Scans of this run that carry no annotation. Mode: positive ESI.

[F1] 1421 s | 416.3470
- (116.0525, 100)
- (172.1147, 71)
- (297.2777, 12)
- (231.9697, 10)
- (173.1185, 6)
- (128.1429, 6)
- (229.9718, 4)

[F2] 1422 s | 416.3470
- (172.1354, 100)
- (399.3303, 24)
- (297.3441, 21)
- (398.4099, 19)
- (116.0630, 14)
- (397.4102, 8)
- (173.1183, 7)
- (381.4157, 6)
- (383.1046, 6)
- (353.4078, 5)

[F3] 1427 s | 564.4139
- (480.3916, 100)
- (508.3904, 42)
- (546.5132, 8)
- (547.4120, 7)
- (481.3933, 6)

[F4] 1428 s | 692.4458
- (241.2157, 100)
- (242.2188, 84)
- (101.0595, 59)
- (287.1483, 58)
- (288.1516, 54)
- (429.3103, 49)
- (243.2217, 35)
- (428.3080, 33)
- (289.1536, 31)
- (427.3044, 21)

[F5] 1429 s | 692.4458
- (615.4615, 100)
- (475.2678, 94)
- (241.1990, 87)
- (242.1636, 79)
- (474.2462, 66)
- (429.3304, 60)
- (428.3528, 45)
- (243.1559, 34)
- (287.1035, 32)
- (675.4737, 29)

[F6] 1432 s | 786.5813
- (310.2810, 100)
- (309.2778, 95)
- (311.2843, 52)
- (184.0727, 31)
- (133.0854, 21)
- (283.2624, 8)
- (134.0886, 6)
- (177.1116, 3)

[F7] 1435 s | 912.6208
- (895.6200, 100)
- (227.1747, 79)
- (309.3066, 26)
- (487.4772, 4)

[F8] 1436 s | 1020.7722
- (1003.8666, 100)
- (231.1117, 29)
- (1003.1611, 23)
- (347.2120, 22)
- (289.2466, 12)
- (349.3114, 10)
- (407.3494, 9)
- (291.2351, 8)
- (233.2405, 8)
- (1002.3995, 8)

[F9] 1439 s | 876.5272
- (659.4456, 100)
- (613.4808, 98)
- (473.3036, 65)
- (427.3765, 58)
- (799.6008, 49)
- (241.2466, 46)
- (287.1912, 28)
- (741.5668, 14)
- (601.3782, 9)
- (559.3461, 3)

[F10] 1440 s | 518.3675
- (241.1897, 100)
- (501.2651, 51)
- (441.3417, 28)
- (301.1489, 19)
- (115.0351, 8)

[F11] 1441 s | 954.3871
- (383.1114, 100)
- (149.0228, 78)
- (235.0958, 68)
- (469.1844, 37)
- (199.0746, 23)
- (217.0853, 23)
- (937.3610, 19)
- (851.2874, 16)
- (617.1996, 14)
- (303.1581, 10)

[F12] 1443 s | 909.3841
- (909.3853, 100)
- (376.1668, 62)
- (375.1591, 45)
- (391.1905, 9)
- (404.1855, 7)
- (360.1353, 5)
- (635.2643, 4)
- (377.1699, 3)
- (894.3628, 3)

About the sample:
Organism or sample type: Homo sapiens
Acquired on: LTQ Orbitrap Velos
Time: 0 h
Treatment: icMERS-CoV infection
Method: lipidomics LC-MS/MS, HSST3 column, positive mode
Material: primary lung fibroblasts
Project: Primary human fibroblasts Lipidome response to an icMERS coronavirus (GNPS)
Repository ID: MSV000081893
